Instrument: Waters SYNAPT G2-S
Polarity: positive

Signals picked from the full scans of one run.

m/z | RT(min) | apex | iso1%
181.073 | 4.86 | 5.3e2 | -
150.915 | 4.86 | 3.8e2 | -
214.917 | 4.86 | 3.4e2 | -
125.097 | 4.92 | 2.8e3 | -
370.221 | 4.92 | 1.6e3 | -
383.128 | 4.92 | 5.8e2 | -
135.993 | 4.92 | 3.8e2 | -
149.097 | 5.00 | 3.0e3 | -
233.077 | 5.00 | 2.7e3 | -
121.102 | 5.00 | 1.9e3 | -
173.096 | 5.00 | 1.9e3 | -
177.055 | 5.00 | 1.6e3 | -
163.113 | 5.00 | 1.4e3 | -
167.107 | 5.00 | 1.4e3 | -
305.069 | 5.00 | 6.6e2 | -
443.094 | 5.00 | 4.4e2 | -
219.033 | 5.00 | 3.9e2 | -
181.086 | 5.05 | 2.5e3 | -
191.143 | 5.05 | 2.3e3 | -
383.132 | 5.05 | 2.1e3 | -
229.086 | 5.05 | 1.6e3 | -
245.895 | 5.05 | 1.6e3 | -
207.101 | 5.05 | 1.5e3 | -
114.972 | 5.05 | 9.6e2 | -
131.951 | 5.05 | 8.2e2 | -
116.951 | 5.05 | 2.5e2 | -
344.150 | 5.13 | 9.7e2 | -
141.984 | 5.13 | 8.2e2 | -
290.858 | 5.13 | 5.1e2 | -
440.076 | 5.13 | 3.6e2 | -
237.939 | 5.13 | 3.4e2 | -
170.996 | 5.13 | 2.6e2 | -
423.161 | 5.13 | 2.3e2 | -
407.129 | 5.19 | 2.0e3 | -
217.159 | 5.19 | 1.8e3 | -
191.941 | 5.19 | 1.7e3 | -
236.939 | 5.19 | 1.3e3 | -
130.967 | 5.19 | 1.3e3 | -
181.933 | 5.19 | 9.8e2 | -
125.987 | 5.19 | 9.6e2 | -
287.097 | 5.19 | 7.9e2 | -
131.049 | 5.19 | 7.3e2 | -
149.061 | 5.27 | 1.8e3 | -
519.124 | 5.27 | 1.5e3 | -
167.918 | 5.27 | 1.5e3 | -
231.101 | 5.27 | 1.3e3 | -
184.885 | 5.27 | 4.7e2 | -
309.130 | 5.27 | 4.6e2 | -
111.969 | 5.27 | 3.6e2 | -
220.113 | 5.27 | 2.5e2 | -
268.910 | 5.33 | 2.9e3 | -
112.956 | 5.33 | 1.5e3 | -
175.075 | 5.33 | 1.2e3 | -
519.219 | 5.33 | 1.1e3 | -
277.108 | 5.33 | 6.5e2 | -
210.034 | 5.33 | 6.4e2 | -
149.907 | 5.33 | 4.8e2 | -
222.960 | 5.33 | 4.5e2 | -
282.221 | 5.33 | 4.3e2 | -
270.908 | 5.33 | 3.9e2 | -
425.141 | 5.39 | 2.0e3 | -
254.024 | 5.39 | 1.7e3 | -
126.972 | 5.39 | 1.7e3 | -
208.944 | 5.39 | 1.5e3 | -
218.928 | 5.39 | 1.3e3 | -
117.935 | 5.39 | 1.2e3 | -
158.962 | 5.39 | 1.2e3 | -
142.967 | 5.39 | 1.0e3 | -
209.939 | 5.39 | 9.6e2 | -
223.908 | 5.39 | 5.0e2 | -
227.886 | 5.39 | 4.2e2 | -
193.131 | 5.39 | 3.8e2 | -
187.126 | 5.39 | 2.7e2 | -
407.130 | 5.47 | 2.7e3 | -
115.055 | 5.47 | 1.8e3 | -
401.177 | 5.47 | 1.7e3 | -
250.900 | 5.47 | 1.0e3 | -
156.890 | 5.47 | 4.2e2 | -
192.949 | 5.52 | 1.1e3 | -
124.957 | 5.52 | 4.1e2 | -
239.059 | 5.60 | 2.3e3 | -
332.001 | 5.60 | 1.4e3 | -
245.076 | 5.60 | 1.4e3 | -
194.118 | 5.60 | 9.6e2 | -
217.033 | 5.60 | 7.3e2 | -
101.940 | 5.60 | 4.6e2 | -
182.059 | 5.60 | 4.1e2 | -
345.189 | 5.66 | 1.2e3 | -
373.147 | 5.66 | 1.1e3 | -
409.183 | 5.80 | 2.8e3 | -
391.134 | 5.80 | 2.2e3 | -
221.117 | 5.80 | 1.9e3 | -
289.103 | 5.80 | 1.9e3 | -
149.060 | 5.80 | 1.7e3 | -
211.132 | 5.80 | 1.5e3 | -
423.164 | 5.80 | 8.0e2 | -
143.086 | 5.86 | 3.0e3 | -
157.102 | 5.86 | 2.4e3 | -
229.143 | 5.86 | 1.6e3 | -
359.150 | 5.86 | 6.5e2 | -
555.276 | 5.94 | 3.0e3 | -
309.131 | 5.94 | 2.2e3 | -
467.188 | 5.94 | 1.7e3 | -
223.132 | 5.94 | 1.0e3 | -
180.102 | 6.00 | 2.9e3 | -
187.112 | 6.00 | 2.8e3 | -
191.070 | 6.00 | 1.3e3 | -
449.141 | 6.00 | 1.1e3 | -
308.148 | 6.00 | 7.1e2 | -
377.194 | 6.08 | 2.3e3 | -
105.070 | 6.14 | 3.0e3 | -
283.206 | 6.14 | 2.6e3 | -
341.193 | 6.14 | 2.2e3 | -
133.065 | 6.14 | 2.0e3 | -
522.234 | 6.14 | 1.9e3 | -
129.069 | 6.14 | 1.8e3 | -
161.060 | 6.14 | 1.5e3 | -
379.174 | 6.14 | 1.3e3 | -
303.158 | 6.22 | 2.8e3 | -
135.081 | 6.22 | 2.3e3 | -
317.211 | 6.22 | 1.9e3 | -
109.102 | 6.22 | 1.7e3 | -
322.200 | 6.22 | 1.7e3 | -
499.215 | 6.22 | 1.7e3 | -
447.161 | 6.22 | 1.5e3 | -
121.066 | 6.22 | 1.4e3 | -
549.229 | 6.22 | 1.3e3 | -
497.198 | 6.22 | 1.2e3 | -
167.107 | 6.28 | 2.9e3 | -
305.136 | 6.28 | 2.6e3 | -
107.086 | 6.28 | 2.6e3 | -
177.128 | 6.28 | 2.4e3 | -
429.172 | 6.28 | 2.4e3 | -
149.133 | 6.28 | 2.0e3 | -
397.146 | 6.28 | 1.8e3 | -
233.154 | 6.28 | 1.7e3 | -
107.050 | 6.28 | 1.6e3 | -
181.087 | 6.28 | 1.2e3 | -
213.164 | 6.34 | 2.7e3 | -
232.997 | 6.34 | 2.7e3 | -
221.154 | 6.34 | 2.5e3 | -
397.256 | 6.34 | 2.4e3 | -
171.117 | 6.34 | 2.4e3 | -
309.167 | 6.34 | 2.1e3 | -
175.148 | 6.34 | 2.0e3 | -
239.163 | 6.34 | 2.0e3 | -
203.144 | 6.34 | 1.8e3 | -
325.199 | 6.34 | 1.8e3 | -
137.096 | 6.34 | 1.6e3 | -
259.168 | 6.34 | 1.6e3 | -
301.142 | 6.34 | 1.5e3 | -
189.128 | 6.34 | 1.3e3 | -
363.214 | 6.34 | 8.1e2 | -
128.063 | 6.42 | 2.7e3 | -
283.151 | 6.42 | 2.6e3 | -
393.224 | 6.42 | 2.5e3 | -
154.967 | 6.42 | 2.3e3 | -
499.249 | 6.42 | 2.3e3 | -
175.112 | 6.42 | 2.1e3 | -
409.219 | 6.42 | 2.1e3 | -
509.234 | 6.42 | 2.0e3 | -
325.162 | 6.42 | 2.0e3 | -
363.179 | 6.42 | 1.9e3 | -
214.987 | 6.42 | 1.9e3 | -
353.193 | 6.42 | 1.9e3 | -
159.081 | 6.42 | 1.8e3 | -
527.245 | 6.42 | 1.8e3 | -
557.292 | 6.42 | 1.8e3 | -
441.172 | 6.42 | 1.7e3 | -
335.148 | 6.42 | 1.7e3 | -
163.112 | 6.42 | 1.5e3 | -
275.128 | 6.42 | 1.5e3 | -
497.233 | 6.42 | 1.3e3 | -
335.220 | 6.42 | 1.0e3 | -
249.110 | 6.48 | 3.0e3 | -
335.183 | 6.48 | 3.0e3 | -
395.240 | 6.48 | 2.9e3 | -
305.172 | 6.48 | 2.8e3 | -
401.214 | 6.48 | 2.4e3 | -
130.050 | 6.48 | 2.4e3 | -
373.274 | 6.48 | 2.4e3 | -
179.144 | 6.48 | 2.4e3 | -
463.192 | 6.48 | 2.3e3 | -
219.138 | 6.48 | 2.2e3 | -
273.185 | 6.48 | 2.0e3 | -
319.163 | 6.48 | 2.0e3 | -
241.195 | 6.48 | 1.9e3 | -
433.182 | 6.48 | 1.8e3 | -
351.214 | 6.48 | 1.7e3 | -
291.157 | 6.48 | 1.5e3 | -
547.248 | 6.48 | 1.5e3 | -
333.167 | 6.48 | 1.3e3 | -
395.204 | 6.48 | 1.3e3 | -
275.200 | 6.48 | 1.3e3 | -
231.175 | 6.48 | 1.1e3 | -
361.162 | 6.48 | 9.8e2 | -
337.162 | 6.57 | 3.0e3 | -
382.258 | 6.57 | 2.7e3 | -
427.194 | 6.57 | 2.6e3 | -
425.178 | 6.57 | 2.5e3 | -
319.152 | 6.57 | 2.2e3 | -
137.060 | 6.57 | 2.2e3 | -
261.147 | 6.57 | 2.1e3 | -
307.153 | 6.57 | 1.8e3 | -
333.205 | 6.57 | 1.6e3 | -
463.269 | 6.57 | 1.4e3 | -
551.244 | 6.57 | 1.3e3 | -
389.193 | 6.57 | 1.2e3 | -
177.164 | 6.57 | 1.1e3 | -
413.265 | 6.63 | 2.8e3 | -
367.209 | 6.63 | 2.5e3 | -
249.148 | 6.63 | 2.4e3 | -
377.229 | 6.63 | 1.9e3 | -
249.185 | 6.63 | 1.8e3 | -
407.204 | 6.63 | 1.4e3 | -
429.210 | 6.63 | 1.2e3 | -
263.164 | 6.71 | 2.9e3 | -
151.076 | 6.71 | 2.8e3 | -
373.199 | 6.71 | 2.0e3 | -
537.265 | 6.71 | 1.8e3 | -
307.189 | 6.71 | 1.7e3 | -
337.252 | 6.71 | 1.7e3 | -
207.138 | 6.71 | 1.3e3 | -
345.203 | 6.71 | 1.3e3 | -
319.227 | 6.71 | 1.1e3 | -
513.264 | 6.71 | 1.1e3 | -
345.174 | 6.71 | 9.7e2 | -
261.184 | 6.71 | 9.6e2 | -
443.188 | 6.77 | 3.0e3 | -
118.066 | 6.77 | 2.4e3 | -
589.298 | 6.77 | 2.1e3 | -
269.226 | 6.77 | 2.0e3 | -
379.244 | 6.77 | 1.6e3 | -
351.178 | 6.77 | 1.3e3 | -
277.179 | 6.77 | 1.2e3 | -
451.230 | 6.77 | 1.1e3 | -
125.987 | 6.77 | 9.7e2 | -
439.230 | 6.77 | 9.3e2 | -
381.225 | 6.77 | 8.6e2 | -
169.103 | 6.83 | 3.0e3 | -
455.224 | 6.83 | 2.5e3 | -
193.122 | 6.83 | 2.3e3 | -
359.184 | 6.83 | 1.8e3 | -
495.220 | 6.83 | 1.8e3 | -
140.069 | 6.83 | 1.7e3 | -
347.183 | 6.83 | 1.5e3 | -
419.241 | 6.83 | 1.5e3 | -
183.117 | 6.83 | 1.5e3 | -
425.214 | 6.83 | 1.3e3 | -
321.205 | 6.83 | 1.1e3 | -
195.913 | 6.83 | 1.0e3 | -
545.333 | 6.83 | 6.9e2 | -
465.208 | 6.91 | 2.9e3 | -
217.122 | 6.91 | 2.1e3 | -
300.160 | 6.91 | 1.9e3 | -
541.297 | 6.91 | 1.1e3 | -
243.211 | 6.91 | 1.1e3 | -
291.194 | 6.91 | 1.0e3 | -
301.075 | 6.91 | 9.8e2 | -
457.181 | 6.91 | 9.3e2 | -
651.369 | 6.97 | 2.6e3 | -
344.189 | 6.97 | 2.4e3 | -
305.248 | 6.97 | 2.0e3 | -
309.205 | 6.97 | 1.7e3 | -
303.196 | 6.97 | 1.6e3 | -
173.133 | 7.05 | 3.0e3 | -
215.180 | 7.05 | 2.7e3 | -
291.232 | 7.05 | 2.4e3 | -
339.268 | 7.05 | 2.2e3 | -
185.133 | 7.05 | 2.0e3 | -
251.164 | 7.05 | 1.9e3 | -
523.249 | 7.05 | 1.6e3 | -
303.160 | 7.05 | 1.6e3 | -
227.180 | 7.05 | 1.1e3 | -
263.201 | 7.05 | 1.1e3 | -
375.214 | 7.05 | 1.1e3 | -
141.019 | 7.05 | 8.6e2 | -
267.194 | 7.05 | 5.1e2 | -
609.363 | 7.11 | 2.2e3 | -
163.149 | 7.11 | 2.0e3 | -
166.086 | 7.11 | 1.1e3 | -
457.240 | 7.11 | 7.7e2 | -
201.956 | 7.11 | 6.5e2 | -
563.281 | 7.11 | 6.3e2 | -
467.225 | 7.19 | 1.8e3 | -
229.195 | 7.19 | 1.3e3 | -
527.320 | 7.19 | 9.5e2 | -
493.239 | 7.19 | 8.4e2 | -
515.225 | 7.19 | 6.3e2 | -
371.182 | 7.19 | 4.9e2 | -
217.196 | 7.19 | 4.9e2 | -
523.288 | 7.24 | 3.0e3 | -
373.274 | 7.24 | 2.9e3 | -
491.261 | 7.24 | 1.9e3 | -
481.239 | 7.24 | 7.8e2 | -
297.185 | 7.24 | 7.5e2 | -
310.204 | 7.24 | 6.9e2 | -
235.206 | 7.24 | 4.5e2 | -
331.152 | 7.24 | 4.2e2 | -
279.232 | 7.30 | 2.2e3 | -
383.167 | 7.30 | 7.5e2 | -
144.992 | 7.30 | 4.3e2 | -
429.243 | 7.30 | 3.3e2 | -
209.154 | 7.30 | 2.8e2 | -
469.240 | 7.38 | 2.6e3 | -
271.188 | 7.38 | 1.6e3 | -
495.255 | 7.38 | 1.4e3 | -
479.268 | 7.38 | 9.5e2 | -
483.257 | 7.38 | 8.2e2 | -
504.273 | 7.38 | 4.5e2 | -
421.256 | 7.38 | 4.0e2 | -
401.232 | 7.38 | 3.0e2 | -
191.941 | 7.38 | 2.8e2 | -
441.187 | 7.44 | 1.6e3 | -
519.255 | 7.44 | 1.3e3 | -
464.281 | 7.44 | 7.8e2 | -
343.190 | 7.44 | 3.6e2 | -
115.965 | 7.52 | 2.3e3 | -
405.224 | 7.52 | 1.5e3 | -
230.248 | 7.52 | 1.2e3 | -
149.024 | 7.52 | 7.1e2 | -
140.994 | 7.52 | 5.6e2 | -
178.123 | 7.52 | 2.1e2 | -
493.275 | 7.58 | 1.8e3 | 31
471.255 | 7.58 | 9.1e2 | -
433.185 | 7.58 | 8.6e2 | -
497.270 | 7.58 | 8.6e2 | -
145.955 | 7.58 | 2.2e2 | -
228.269 | 7.66 | 3.0e3 | -
251.127 | 7.66 | 1.4e3 | -
537.302 | 7.66 | 7.0e2 | -
352.251 | 7.66 | 3.3e2 | -
350.254 | 7.71 | 2.4e3 | -
351.256 | 7.71 | 1.0e3 | -
493.281 | 7.71 | 4.4e2 | -
507.291 | 7.71 | 3.8e2 | -
207.111 | 7.71 | 2.5e2 | -
421.220 | 7.77 | 2.7e3 | -
300.326 | 7.77 | 2.1e3 | -
141.984 | 7.77 | 1.8e3 | 12
117.960 | 7.77 | 1.0e3 | -
293.173 | 7.77 | 6.9e2 | -
112.968 | 7.77 | 5.3e2 | -
210.114 | 7.77 | 1.7e2 | -
329.209 | 7.91 | 2.0e3 | -
116.973 | 7.91 | 2.6e2 | -
119.090 | 7.91 | 2.5e2 | -
337.234 | 7.99 | 2.6e3 | -
329.230 | 7.99 | 1.7e3 | -
256.301 | 7.99 | 1.1e3 | -
345.203 | 7.99 | 8.3e2 | -
245.152 | 7.99 | 6.7e2 | -
371.163 | 7.99 | 6.0e2 | -
381.260 | 8.04 | 7.4e2 | -
305.211 | 8.04 | 2.6e2 | -
116.962 | 8.04 | 1.5e2 | -
136.112 | 8.04 | 1.4e2 | -
351.215 | 8.12 | 9.2e2 | -
102.955 | 8.12 | 4.9e2 | -
303.192 | 8.12 | 2.2e2 | -
215.090 | 8.12 | 2.0e2 | -
395.240 | 8.24 | 2.5e3 | -
436.345 | 8.24 | 7.5e2 | 35
301.077 | 8.24 | 5.4e2 | -
213.110 | 8.24 | 3.4e2 | -
247.168 | 8.24 | 2.9e2 | -
142.985 | 8.24 | 2.7e2 | -
281.173 | 8.24 | 2.1e2 | -
200.201 | 8.31 | 1.6e3 | -
249.183 | 8.31 | 9.0e2 | -
321.204 | 8.31 | 6.2e2 | -
325.197 | 8.31 | 4.7e2 | -
327.193 | 8.31 | 3.4e2 | -
162.908 | 8.31 | 1.5e2 | -
100.958 | 8.37 | 2.7e3 | -
502.292 | 8.37 | 1.6e3 | -
428.372 | 8.37 | 8.3e2 | -
237.148 | 8.37 | 7.6e2 | -
304.300 | 8.37 | 7.6e2 | -
134.068 | 8.37 | 2.8e2 | -
111.093 | 8.37 | 2.3e2 | -
207.099 | 8.37 | 1.7e2 | -
215.890 | 8.45 | 3.5e2 | -
153.067 | 8.45 | 2.3e2 | -
263.198 | 8.51 | 1.2e3 | -
100.511 | 8.51 | 6.9e2 | -
140.991 | 8.51 | 2.7e2 | -
104.073 | 8.51 | 2.5e2 | -
138.056 | 8.51 | 2.1e2 | -
182.962 | 8.51 | 2.1e2 | -
341.267 | 8.51 | 2.0e2 | -
381.109 | 8.59 | 2.8e3 | -
441.225 | 8.59 | 3.5e2 | -
167.988 | 8.59 | 2.8e2 | -
124.965 | 8.64 | 1.7e3 | -
385.179 | 8.64 | 1.1e3 | -
105.034 | 8.64 | 5.7e2 | -
379.244 | 8.64 | 5.5e2 | -
550.425 | 8.64 | 4.2e2 | -
401.152 | 8.64 | 3.6e2 | -
